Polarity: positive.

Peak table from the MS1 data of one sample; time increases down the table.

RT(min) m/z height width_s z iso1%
6.93 112.019 3.0e1 4 - -
6.93 100.512 1.3e1 4 - -
6.93 111.519 1.1e1 6 - -
6.94 113.015 7.1e0 4 - -
6.94 149.953 6.1e0 5 - -
6.96 201.006 7.1e0 4 - -
6.97 101.509 5.1e0 5 - -
6.97 140.953 5.1e0 4 - -
6.98 491.150 4.1e0 5 - -
6.98 126.959 1.1e1 3 - -
6.98 600.313 6.4e0 5 - -
6.98 140.999 5.1e0 8 - -
6.99 112.015 3.0e1 8 - -
6.99 138.991 3.0e0 4 - -
7.00 112.961 1.5e1 7 - -
7.01 101.075 2.0e0 6 - -
7.02 169.980 2.3e1 15 - -
7.02 100.509 1.5e1 13 - -
7.03 102.015 8.1e0 3 - -
7.03 112.520 8.1e0 5 - -
7.03 102.090 5.1e0 6 - -
7.03 509.105 2.0e0 6 - -
7.04 176.977 6.1e0 5 - -
7.04 143.056 5.1e0 4 - -
7.04 431.018 3.0e0 3 - -
7.05 110.524 6.1e0 3 - -
7.05 498.079 3.0e0 6 - -
7.05 101.094 2.0e0 5 - -
7.06 139.989 1.4e1 6 - -
7.07 275.899 5.1e0 6 - -
7.07 201.959 2.0e0 6 - -
7.07 101.505 2.0e0 2 - -
7.08 112.019 3.1e1 6 - -
7.08 110.021 2.3e1 4 - -
7.08 156.974 2.1e1 3 - -
7.08 330.074 1.0e1 6 - -
7.08 160.966 4.1e0 4 - -
7.09 154.990 2.3e1 7 - -
7.09 530.154 2.0e0 6 - -
7.09 158.004 1.8e1 4 - -
7.11 385.158 1.9e1 7 - -
7.11 114.976 1.1e1 4 - -
7.11 113.017 4.1e0 3 - -
7.12 383.151 2.8e1 5 - -
7.12 149.138 2.2e1 4 - -
7.12 307.095 1.9e1 3 - -
7.12 201.010 1.3e1 3 - -
7.13 135.117 6.1e0 5 - -
7.13 515.147 5.1e0 4 - -
7.13 153.981 4.1e0 3 - -
7.13 125.099 4.1e0 3 - -
7.13 695.389 2.0e0 5 - -
7.14 195.136 2.9e1 6 - -
7.14 711.385 2.6e1 6 - -
7.14 110.018 2.3e1 4 - -
7.15 351.217 3.2e1 7 - -
7.15 352.240 1.1e1 5 - -
7.15 499.098 2.0e0 4 - -
7.16 267.070 1.7e1 5 - -
7.16 145.939 1.5e1 5 - -
7.16 100.512 1.3e1 7 - -
7.16 143.962 1.2e1 4 - -
7.17 497.153 1.8e1 3 - -
7.17 142.961 5.1e0 6 - -
7.17 530.839 2.0e0 4 - -
7.18 241.891 1.1e1 5 - -
7.18 110.521 7.1e0 5 - -
7.19 124.954 4.1e0 2 - -
7.19 137.979 3.7e0 3 - -
7.20 140.956 7.1e0 4 - -
7.20 107.077 4.1e0 4 - -
7.20 115.969 1.7e1 2 - -
7.21 130.016 8.2e0 3 - -
7.21 102.092 6.1e0 3 - -
7.23 236.928 6.1e0 3 - -
7.23 116.974 5.1e0 4 - -
7.24 113.096 2.0e0 4 - -
7.25 156.966 1.3e1 5 - -
7.25 142.965 5.1e0 4 - -
7.25 165.994 5.1e0 5 - -
7.26 145.937 1.7e1 6 - -
7.26 114.972 1.1e1 6 - -
7.26 143.039 6.4e0 3 - -
7.26 204.975 3.0e0 3 - -
7.26 528.146 1.3e1 4 - -
7.26 100.953 4.1e0 5 - -
7.27 154.996 2.0e1 5 - -
7.27 139.987 1.9e1 4 - -
7.27 258.888 1.3e1 5 - -
7.28 112.517 1.0e1 8 - -
7.28 113.021 5.1e0 6 - -
7.29 527.161 2.7e1 7 - -
7.29 112.964 1.4e1 4 - -
7.31 282.225 5.1e0 4 - -
7.32 111.986 2.3e1 16 - -
7.32 165.984 8.1e0 4 - -
7.32 102.091 5.1e0 6 - -
7.32 110.517 4.1e0 9 - -
7.32 146.978 2.0e0 4 - -
7.33 213.891 3.0e0 4 - -
7.34 258.886 1.3e1 6 - -
7.34 176.976 8.1e0 3 - -
7.37 147.966 1.0e1 4 - -
7.37 137.990 8.8e0 6 - -
7.37 100.012 6.9e0 4 - -
7.38 114.975 1.3e1 5 - -
7.38 149.945 7.1e0 5 - -
7.39 171.988 1.4e1 5 - -
7.39 101.508 6.1e0 3 - -
7.40 110.524 4.1e0 6 - -
7.41 158.008 2.1e1 4 - -
7.41 100.511 1.9e1 19 - -
7.43 159.966 1.4e1 4 - -
7.43 127.967 7.1e0 6 - -
7.43 112.522 5.1e0 4 - -
7.44 236.940 9.1e0 5 - -
7.44 153.980 5.1e0 6 - -
7.46 226.184 6.1e0 4 - -
7.48 154.991 2.0e1 5 - -
7.48 126.970 7.3e0 8 - -
7.48 142.970 5.1e0 4 - -
7.49 101.015 4.1e0 5 - -
7.50 115.968 2.4e1 14 - -
7.50 285.075 9.1e0 7 - -
7.50 199.998 7.1e0 5 - -
7.50 140.996 7.1e0 4 - -
7.51 139.988 2.0e1 9 - -
7.51 111.519 1.4e1 3 - -
7.51 100.012 6.1e0 5 - -
7.51 112.516 3.0e0 4 - -
7.53 111.522 1.3e1 8 - -
7.53 165.992 6.1e0 4 - -
7.53 109.021 4.1e0 5 - -
7.53 153.019 4.1e0 4 - -
7.54 714.407 3.1e1 3 1 71
7.54 133.100 1.1e1 2 - -
7.55 159.967 1.8e1 8 - -
7.56 169.983 2.6e1 4 - -
7.56 390.169 5.1e0 2 - -
7.56 193.111 2.0e0 7 - -
7.57 177.129 1.6e1 5 - -
7.57 323.085 1.5e1 6 - -
7.57 211.135 7.1e0 3 - -
7.57 187.959 5.1e0 5 - -
7.59 149.130 2.0e1 4 - -
7.59 112.968 1.4e1 3 - -
7.59 278.223 1.3e1 5 - -
7.59 115.962 1.3e1 5 - -
7.59 170.980 3.0e0 4 - -
7.60 171.999 1.1e1 6 - -
7.61 155.974 5.1e0 6 - -
7.61 110.522 4.9e0 4 - -
7.62 366.151 1.9e1 4 - -
7.63 384.168 6.1e0 4 - -
7.64 273.090 1.6e1 4 - -
7.64 280.105 1.5e1 4 - -
7.64 133.101 1.3e1 8 - -
7.64 100.959 4.1e0 4 - -
7.65 121.102 1.0e1 5 - -
7.66 268.076 2.1e1 4 - -
7.66 119.086 1.2e1 4 - -
7.66 184.992 8.1e0 6 - -
7.67 227.129 3.4e1 7 - -
7.67 483.235 2.2e1 7 - -
7.67 102.019 6.1e0 6 - -
7.68 158.000 1.3e1 9 - -
7.69 111.519 9.1e0 6 - -
7.69 201.015 7.0e0 6 - -
7.69 138.132 4.1e0 2 - -
7.69 137.968 2.0e0 5 - -
7.70 137.134 1.3e1 7 - -
7.70 176.975 7.1e0 4 - -
7.71 145.928 8.1e0 3 - -
7.71 115.072 3.0e0 4 - -
7.72 124.961 6.1e0 5 - -
7.72 391.284 5.2e0 4 - -
7.73 130.007 1.1e1 3 - -
7.73 117.933 7.1e0 6 - -
7.73 275.894 6.1e0 6 - -
7.73 236.081 4.1e0 8 - -
7.74 269.090 2.9e1 3 - -
7.74 165.986 8.1e0 7 - -
7.74 113.009 6.1e0 5 - -
7.74 109.103 2.0e0 2 - -
7.75 159.964 1.0e1 3 - -
7.75 117.962 9.1e0 4 - -
7.75 236.929 5.8e0 4 - -
7.75 195.135 4.1e0 4 - -
7.75 137.988 7.1e0 8 - -
7.75 365.154 2.0e0 4 - -
7.76 158.004 1.6e1 3 - -
7.76 483.242 9.1e0 3 - -
7.76 140.990 3.0e0 4 - -
7.77 135.118 8.1e0 4 - -
7.77 102.088 6.1e0 7 - -
7.79 119.089 5.1e0 3 - -
7.80 184.978 1.7e1 3 - -
7.80 100.008 5.1e0 3 - -
7.80 153.013 5.1e0 5 - -
7.82 182.983 1.8e1 6 - -
7.82 102.016 1.0e1 4 - -
7.82 147.978 3.0e0 3 - -
7.82 114.017 2.0e0 4 - -
7.84 113.018 8.1e0 6 - -
7.85 139.992 1.9e1 6 - -
7.85 187.960 8.1e0 4 - -
7.86 100.510 2.5e1 23 - -
7.86 111.986 2.4e1 7 - -
7.86 149.949 8.1e0 7 - -
7.86 149.027 4.3e0 4 - -
7.86 153.949 2.0e0 5 - -
7.87 112.515 9.1e0 6 - -
7.88 184.985 2.2e1 5 - -
7.88 257.229 1.3e1 3 - -
7.88 140.992 7.9e0 8 - -
7.88 102.034 5.1e0 8 - -
7.88 101.013 4.1e0 5 - -
7.90 126.962 1.0e1 4 - -
7.90 201.009 8.7e0 5 - -
7.90 640.231 6.1e0 3 - -
7.91 567.319 3.5e1 10 - -
7.91 115.966 2.0e1 20 - -
7.91 137.990 7.8e0 4 - -
7.91 258.232 5.1e0 5 - -
7.91 217.862 3.0e0 4 - -
7.91 639.250 1.9e1 8 - -
7.91 531.302 1.5e1 7 - -
7.91 117.935 1.2e1 3 - -
7.91 129.955 5.1e0 4 - -
7.91 738.172 5.1e0 5 - -
7.91 273.208 3.0e0 3 - -
7.92 114.968 1.3e1 4 - -
7.92 565.319 7.1e0 4 - -
7.92 110.520 6.9e0 5 - -
7.92 101.073 4.1e0 2 - -
7.92 157.086 3.0e0 5 - -
7.93 158.005 1.7e1 12 - -
7.93 112.960 1.4e1 14 - -
7.93 128.032 3.0e0 4 - -
7.95 241.882 1.6e1 3 - -
7.95 145.932 1.2e1 5 - -
7.95 114.979 7.1e0 4 - -
7.95 165.995 6.1e0 4 - -
7.96 111.521 1.0e1 5 - -
7.96 145.959 9.1e0 3 - -
7.96 102.130 4.1e0 7 - -
7.97 159.968 1.6e1 6 - -
7.97 126.957 9.1e0 4 - -
7.98 137.985 8.1e0 10 - -
7.98 102.094 7.1e0 6 - -
7.98 167.988 5.1e0 3 - -
7.98 100.011 5.0e0 5 - -
7.98 147.973 4.1e0 4 - -
7.98 102.508 3.8e0 4 - -
7.99 204.961 3.0e0 3 - -
8.01 117.938 6.1e0 5 - -
8.01 284.242 3.0e0 6 - -
8.02 101.510 5.1e0 5 - -
8.02 201.021 5.1e0 3 - -
8.02 127.970 2.0e0 5 - -
8.02 639.243 1.0e1 2 - -
8.02 113.013 8.1e0 5 - -
8.03 116.974 4.1e0 4 - -
8.03 304.884 3.0e0 4 - -
8.03 532.289 3.0e0 5 - -
8.05 638.256 1.6e1 7 - -
8.06 100.508 2.3e1 4 - -
8.07 160.964 5.1e0 5 - -
8.08 115.966 2.1e1 7 - -
8.08 147.972 8.1e0 6 - -
8.09 241.893 2.3e1 5 - -
8.09 126.969 9.1e0 4 - -
8.10 112.959 1.4e1 9 - -
8.11 116.977 3.0e0 3 - -
8.12 125.961 4.1e0 7 - -
8.13 169.977 1.7e1 6 - -
8.13 114.973 1.4e1 3 - -
8.13 187.964 7.1e0 5 - -
8.14 102.512 4.1e0 6 - -
8.16 158.006 1.8e1 4 - -
8.17 111.521 1.7e1 11 - -
8.17 124.961 8.0e0 5 - -
8.18 114.016 2.0e0 2 - -
8.19 139.989 1.8e1 6 - -
8.19 129.956 5.1e0 6 - -
8.20 102.013 8.7e0 3 - -
8.20 113.015 8.2e0 5 - -
8.21 101.505 3.0e0 4 - -
8.22 114.967 8.1e0 3 - -
8.24 171.996 1.8e1 12 - -
8.24 159.969 1.8e1 7 - -
8.24 154.994 2.8e1 9 - -
8.24 100.010 1.1e1 5 - -
8.25 169.978 2.1e1 4 - -
8.25 131.975 6.1e0 5 - -
8.25 116.975 3.0e0 5 - -
8.26 142.981 7.7e0 3 - -
8.27 124.966 6.1e0 2 - -
8.28 112.965 1.4e1 5 - -
8.29 153.988 8.1e0 3 - -
8.30 228.199 2.4e1 6 - -
8.30 110.019 3.1e1 68 - -
8.30 128.033 2.0e0 6 - -
8.31 228.195 2.5e1 5 - -
8.31 100.509 2.4e1 13 - -
8.31 184.985 2.0e1 10 - -
8.31 165.982 8.1e0 3 - -
8.31 187.951 7.1e0 3 - -
8.31 229.194 3.0e0 3 - -
8.32 115.963 2.3e1 7 - -
8.32 159.966 1.4e1 5 - -
8.32 114.975 9.7e0 8 - -
8.32 199.986 8.1e0 6 - -
8.32 139.032 4.1e0 4 - -
8.33 111.986 2.3e1 9 - -
8.35 139.990 2.1e1 4 - -
8.35 111.517 1.6e1 4 - -
8.35 156.973 8.9e0 4 - -
8.35 199.986 8.1e0 6 - -
8.35 199.180 2.0e0 6 - -
8.35 115.967 2.6e1 15 - -
8.38 241.894 2.2e1 5 - -
8.39 158.002 1.4e1 6 - -
8.39 154.996 1.2e1 5 - -
8.39 141.000 9.1e0 5 - -
8.39 102.134 2.0e0 4 - -
8.40 169.984 2.1e1 6 - -
8.40 100.507 1.9e1 4 - -
8.41 112.519 1.0e1 9 - -
8.41 711.378 3.1e0 6 - -
8.43 171.993 1.6e1 4 - -
8.43 147.970 6.1e0 3 - -
8.43 129.957 4.1e0 5 - -
8.45 172.004 1.2e1 5 - -
8.45 245.877 7.1e0 4 - -
8.45 110.963 4.1e0 4 - -
8.45 408.803 4.1e0 3 - -
8.46 112.960 1.4e1 9 - -
8.46 117.959 1.2e1 4 - -
8.46 101.009 3.1e0 4 - -
8.46 128.032 3.0e0 3 - -
8.46 139.986 2.2e1 9 - -
8.46 117.937 9.1e0 4 - -
8.50 113.025 7.7e0 4 - -
8.51 100.012 8.8e0 5 - -
8.51 112.516 5.9e0 5 - -
8.52 154.994 2.3e1 11 - -
8.52 111.984 2.2e1 8 - -
8.52 115.964 1.4e1 4 - -
8.52 127.966 5.1e0 4 - -
8.53 182.983 2.2e1 5 - -
8.53 140.962 1.0e1 4 - -
8.54 184.990 2.6e1 2 - -
8.54 159.968 1.3e1 9 - -
8.54 102.031 3.0e0 3 - -
8.55 169.976 1.7e1 10 - -
8.55 145.934 1.6e1 5 - -
8.55 114.975 1.3e1 6 - -
8.55 101.009 7.1e0 2 - -
8.56 241.888 2.5e1 23 - -
8.57 228.195 3.0e0 6 - -
8.57 130.008 9.4e0 6 - -
8.58 116.978 3.0e0 5 - -
8.59 100.013 8.1e0 5 - -
8.59 117.931 5.1e0 3 - -
8.59 147.976 5.1e0 4 - -
8.60 141.003 8.1e0 5 - -
8.60 185.999 7.9e0 5 - -
8.61 110.521 5.1e0 3 - -
8.62 139.990 1.8e1 6 - -
8.62 143.964 1.6e1 6 - -
8.62 114.072 3.0e0 6 - -
8.63 201.013 1.0e1 4 - -
8.63 243.883 9.8e0 3 - -
8.63 125.960 3.0e0 2 - -
8.65 171.995 1.3e1 8 - -
8.68 117.963 1.0e1 11 - -
8.68 130.005 5.5e0 3 - -
8.68 102.137 2.0e0 5 - -
8.68 112.964 1.2e1 5 - -
8.68 125.986 4.1e0 4 - -
8.69 111.518 1.6e1 4 - -
8.69 101.012 6.1e0 4 - -
8.69 240.894 2.0e0 3 - -
8.71 115.967 2.2e1 19 - -
8.71 110.522 6.1e0 4 - -
8.72 139.987 2.1e1 3 - -
8.72 242.885 5.1e0 4 - -
8.73 113.019 1.5e1 3 - -
8.74 184.989 1.8e1 5 - -
8.74 176.969 5.6e0 5 - -
8.74 114.015 4.1e0 7 - -
8.74 183.984 3.0e0 4 - -
8.75 118.086 2.0e0 4 - -
8.76 111.985 3.0e1 4 - -
8.77 169.979 1.6e1 4 - -
8.78 159.970 1.6e1 13 - -
8.78 199.989 9.3e0 5 - -
8.79 112.959 1.6e1 6 - -
8.79 129.952 4.1e0 4 - -
